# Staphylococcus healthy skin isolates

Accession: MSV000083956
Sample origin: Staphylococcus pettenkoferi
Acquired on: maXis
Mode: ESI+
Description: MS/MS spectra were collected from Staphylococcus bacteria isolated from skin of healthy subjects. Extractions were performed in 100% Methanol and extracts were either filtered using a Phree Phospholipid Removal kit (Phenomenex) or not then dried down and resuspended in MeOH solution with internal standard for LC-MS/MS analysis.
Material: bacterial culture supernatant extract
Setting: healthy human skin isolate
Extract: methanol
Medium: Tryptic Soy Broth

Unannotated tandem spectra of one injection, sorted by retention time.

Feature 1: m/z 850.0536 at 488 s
  155.0008 | 11
  175.9942 | 11
  221.9496 | 13
  236.9548 | 13
  237.9700 | 16
  267.0152 | 16
  271.9355 | 11
  288.0092 | 11
  299.9216 | 11
  308.9633 | 11
  317.9406 | 12
  319.0326 | 11
  319.9075 | 14
  319.9419 | 33
  337.9416 | 16
  337.9737 | 13
  339.2142 | 11
  368.9768 | 10
  376.0148 | 13
  381.2990 | 11
  395.2627 | 11
  475.9681 | 13
  523.9489 | 19
  543.9109 | 11
  561.7595 | 12
  563.9317 | 11
  583.9821 | 14
  595.9902 | 12
  634.9761 | 10
  655.9677 | 12
  675.9797 | 12
  680.0725 | 10
  807.8979 | 21
  808.0059 | 100
  809.0157 | 48
  809.9989 | 18

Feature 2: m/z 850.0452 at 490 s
  138.8991 | 10
  227.9317 | 5
  236.9651 | 17
  236.9918 | 9
  266.9095 | 7
  286.8365 | 7
  309.7745 | 10
  319.9389 | 7
  328.9532 | 9
  342.7631 | 13
  348.9816 | 14
  449.9497 | 7
  469.9788 | 5
  516.7657 | 6
  523.9553 | 15
  543.9626 | 12
  561.9556 | 6
  564.9633 | 8
  583.9774 | 5
  593.9921 | 6
  655.9738 | 5
  667.7389 | 5
  675.9820 | 19
  693.9392 | 9
  695.9760 | 4
  715.9432 | 7
  739.4644 | 5
  804.5592 | 5
  805.5259 | 7
  807.8690 | 13
  807.9977 | 100
  808.9464 | 5
  808.9962 | 13
  809.9919 | 9
  810.8600 | 4
  811.5355 | 10

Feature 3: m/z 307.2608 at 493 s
  160.0388 | 17
  183.0689 | 14
  307.2608 | 100

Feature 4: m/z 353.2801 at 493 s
  129.0714 | 73
  147.0840 | 100
  194.1098 | 55
  220.0421 | 49
  220.1300 | 75
  230.1417 | 69
  272.8976 | 52
  294.1913 | 86
  331.3020 | 93
  332.3209 | 54
  337.1876 | 89
  351.3253 | 42

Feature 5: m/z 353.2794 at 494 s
  85.0479 | 38
  95.0846 | 33
  99.0639 | 39
  122.1579 | 12
  147.0853 | 29
  148.0780 | 32
  275.2450 | 40
  295.2710 | 24
  313.2803 | 31
  331.2957 | 100
  332.3069 | 40
  332.9721 | 18
  335.2234 | 25
  336.2003 | 26
  338.3390 | 28
  349.3195 | 26
  349.9676 | 10
  351.1934 | 31
  351.2518 | 47

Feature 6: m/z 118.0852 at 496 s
  96.4159 | 6
  118.0844 | 100

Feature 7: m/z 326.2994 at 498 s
  138.1381 | 35
  159.1457 | 37
  187.1649 | 26
  223.2242 | 27
  230.8643 | 25
  267.2696 | 75
  268.2677 | 22
  275.0098 | 11
  285.1861 | 32
  285.2736 | 100
  286.2886 | 31
  303.2041 | 27
  304.2888 | 11
  305.1414 | 11
  326.2977 | 61

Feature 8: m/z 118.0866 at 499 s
  117.0672 | 16
  118.0868 | 100
  118.3324 | 3

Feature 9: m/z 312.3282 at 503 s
  127.0746 | 27
  153.0557 | 61
  163.0819 | 55
  210.9166 | 86
  216.2069 | 27
  228.2383 | 68
  270.2780 | 100
  271.2300 | 62

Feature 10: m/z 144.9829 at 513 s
  121.9357 | 10
  121.9673 | 100
  144.9863 | 79

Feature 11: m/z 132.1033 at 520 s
  86.0975 | 21
  100.8479 | 4
  121.9624 | 9
  132.1032 | 100

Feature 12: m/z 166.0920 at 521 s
  124.0897 | 100

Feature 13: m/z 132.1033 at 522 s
  86.0992 | 61
  86.2064 | 11
  87.9156 | 5
  132.1027 | 100

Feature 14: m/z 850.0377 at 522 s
  213.0889 | 6
  227.9206 | 10
  246.9225 | 9
  247.9170 | 7
  248.9131 | 13
  250.9117 | 7
  252.0360 | 5
  256.9543 | 6
  268.7498 | 11
  284.1302 | 6
  299.9368 | 6
  317.3730 | 9
  348.9773 | 10
  371.0983 | 12
  412.9399 | 6
  431.9690 | 6
  445.1266 | 8
  483.6959 | 8
  536.9290 | 6
  563.9247 | 7
  563.9670 | 21
  564.8171 | 8
  587.4229 | 5
  621.4680 | 9
  635.9730 | 6
  655.9825 | 6
  675.9779 | 10
  695.9046 | 8
  765.9167 | 6
  807.7389 | 10
  807.8711 | 5
  807.9990 | 100
  808.9777 | 11
  809.0211 | 16
  810.0333 | 7
  850.0398 | 30

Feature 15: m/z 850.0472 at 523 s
  101.0663 | 7
  117.0931 | 9
  158.0973 | 7
  186.0910 | 6
  203.1094 | 8
  242.1138 | 7
  248.9244 | 7
  278.9651 | 7
  299.0504 | 10
  319.9366 | 9
  387.0042 | 6
  431.9464 | 6
  437.1897 | 9
  441.2940 | 6
  451.8953 | 6
  451.9354 | 7
  471.9551 | 17
  491.9735 | 7
  521.4191 | 7
  543.9563 | 6
  563.9738 | 6
  564.9324 | 9
  572.0127 | 6
  583.9783 | 11
  603.1230 | 7
  655.9370 | 10
  655.9583 | 12
  675.9632 | 12
  676.0097 | 9
  676.9619 | 10
  807.8917 | 8
  807.9937 | 100
  808.9169 | 7
  809.0010 | 14
  847.2938 | 9
  850.0482 | 43

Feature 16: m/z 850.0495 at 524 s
  154.0751 | 7
  176.1422 | 7
  179.0941 | 12
  235.9707 | 12
  245.9334 | 7
  247.9074 | 6
  267.0896 | 6
  283.1023 | 9
  285.0138 | 12
  299.0694 | 9
  299.9391 | 10
  300.9366 | 8
  319.9395 | 8
  321.2529 | 6
  324.9252 | 7
  328.9651 | 10
  353.1089 | 7
  371.0931 | 6
  391.9261 | 9
  422.1557 | 5
  446.1445 | 8
  451.9663 | 8
  503.9552 | 7
  563.9829 | 7
  635.9270 | 6
  655.9882 | 6
  675.9286 | 6
  675.9771 | 19
  695.7959 | 6
  807.8270 | 5
  808.0065 | 100
  808.9142 | 9
  809.0164 | 24
  816.6193 | 6
  830.8207 | 10
  850.0443 | 45

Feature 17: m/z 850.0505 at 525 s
  174.0002 | 14
  175.9868 | 7
  187.0136 | 9
  190.9106 | 7
  191.8905 | 7
  197.0719 | 7
  223.0331 | 7
  228.9135 | 9
  247.9382 | 10
  261.1788 | 9
  267.0497 | 8
  299.0580 | 8
  308.9581 | 11
  353.2637 | 9
  360.9200 | 7
  371.0900 | 10
  374.1043 | 7
  383.1750 | 8
  392.9376 | 7
  445.1139 | 10
  452.9814 | 7
  552.0197 | 7
  563.9542 | 11
  675.9530 | 12
  686.9456 | 8
  765.9410 | 8
  806.6550 | 9
  807.7935 | 7
  807.9355 | 10
  807.9932 | 100
  808.9739 | 8
  809.0081 | 10
  810.0035 | 7
  815.0195 | 10
  831.5970 | 7
  850.0482 | 39

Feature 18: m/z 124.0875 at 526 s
  124.0518 | 19
  124.0881 | 100

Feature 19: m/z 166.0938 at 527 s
  120.0817 | 100
  164.1654 | 33

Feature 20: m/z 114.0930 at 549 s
  114.0753 | 29
  114.0937 | 100
  114.2159 | 2

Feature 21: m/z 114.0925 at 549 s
  96.0816 | 11
  114.0911 | 100

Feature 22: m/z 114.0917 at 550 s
  81.1939 | 4
  114.0913 | 100

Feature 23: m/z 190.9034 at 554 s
  115.0607 | 16
  116.1173 | 29
  130.0686 | 17
  134.0885 | 8
  135.1059 | 14
  144.0723 | 17
  146.0612 | 14
  149.0210 | 17
  149.0968 | 22
  163.0550 | 21
  164.0477 | 17
  165.1039 | 21
  178.9080 | 25
  190.9003 | 100

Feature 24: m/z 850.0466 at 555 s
  208.9079 | 9
  223.0385 | 8
  224.0652 | 16
  234.9666 | 9
  247.9429 | 9
  250.9153 | 17
  253.0874 | 8
  265.0225 | 8
  282.8216 | 12
  285.0190 | 8
  299.0515 | 15
  299.9246 | 18
  303.2167 | 9
  307.9900 | 7
  317.9429 | 14
  355.0722 | 13
  356.0738 | 8
  357.0702 | 8
  371.0946 | 9
  387.1361 | 8
  391.9316 | 9
  431.9427 | 10
  439.2323 | 8
  446.1325 | 9
  471.9622 | 8
  564.0031 | 9
  577.1232 | 8
  586.8530 | 9
  637.9831 | 7
  655.9658 | 11
  675.9825 | 21
  807.7905 | 9
  807.9939 | 100
  808.9989 | 17
  810.0168 | 12
  850.0518 | 38

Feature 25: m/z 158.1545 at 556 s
  102.0892 | 22
  158.1543 | 100

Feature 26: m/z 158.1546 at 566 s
  102.0955 | 19
  158.1534 | 100

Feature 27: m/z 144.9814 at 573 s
  87.0484 | 31
  87.0933 | 5
  121.9685 | 83
  144.9833 | 100

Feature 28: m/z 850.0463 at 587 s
  173.8667 | 12
  183.9598 | 13
  194.0092 | 11
  223.0668 | 11
  236.0006 | 10
  239.0981 | 8
  240.0921 | 6
  245.9356 | 19
  275.9671 | 9
  276.9676 | 8
  285.0042 | 14
  317.9482 | 14
  343.0087 | 9
  349.9883 | 7
  355.0342 | 6
  355.0767 | 17
  359.0220 | 8
  365.1324 | 8
  371.0955 | 7
  373.1137 | 10
  403.9407 | 7
  429.0882 | 6
  431.9566 | 6
  447.2879 | 10
  583.9733 | 10
  603.5152 | 11
  675.9810 | 14
  786.7067 | 8
  807.8350 | 7
  807.9325 | 21
  807.9861 | 100
  809.0007 | 26
  809.0601 | 9
  835.1344 | 7
  846.5665 | 7
  850.0566 | 38

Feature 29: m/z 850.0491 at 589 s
  161.0355 | 11
  197.1281 | 10
  227.0125 | 10
  227.8874 | 11
  235.9748 | 10
  246.9317 | 10
  247.9332 | 10
  247.9955 | 15
  257.9850 | 10
  271.9767 | 16
  297.0937 | 10
  299.9316 | 10
  319.9326 | 15
  341.0278 | 11
  357.9260 | 9
  371.0915 | 18
  372.0979 | 11
  388.9709 | 10
  416.9191 | 11
  431.9684 | 14
  456.8178 | 13
  457.8963 | 9
  460.9983 | 10
  543.9499 | 15
  552.0039 | 10
  553.3918 | 10
  584.9720 | 12
  607.1895 | 10
  607.9865 | 10
  756.9774 | 11
  765.9819 | 10
  807.8674 | 11
  807.9895 | 100
  808.9846 | 14
  810.0464 | 17
  850.0527 | 40

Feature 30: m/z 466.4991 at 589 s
  101.0406 | 100
  172.0018 | 25
  229.8941 | 49
  241.0733 | 59
  242.2729 | 56
  285.1475 | 49
  450.3694 | 73

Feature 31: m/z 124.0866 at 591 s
  113.9886 | 1
  124.0889 | 100

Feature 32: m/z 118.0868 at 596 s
  80.9424 | 17
  118.0859 | 100

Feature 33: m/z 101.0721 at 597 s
  98.5094 | 11
  101.0729 | 100
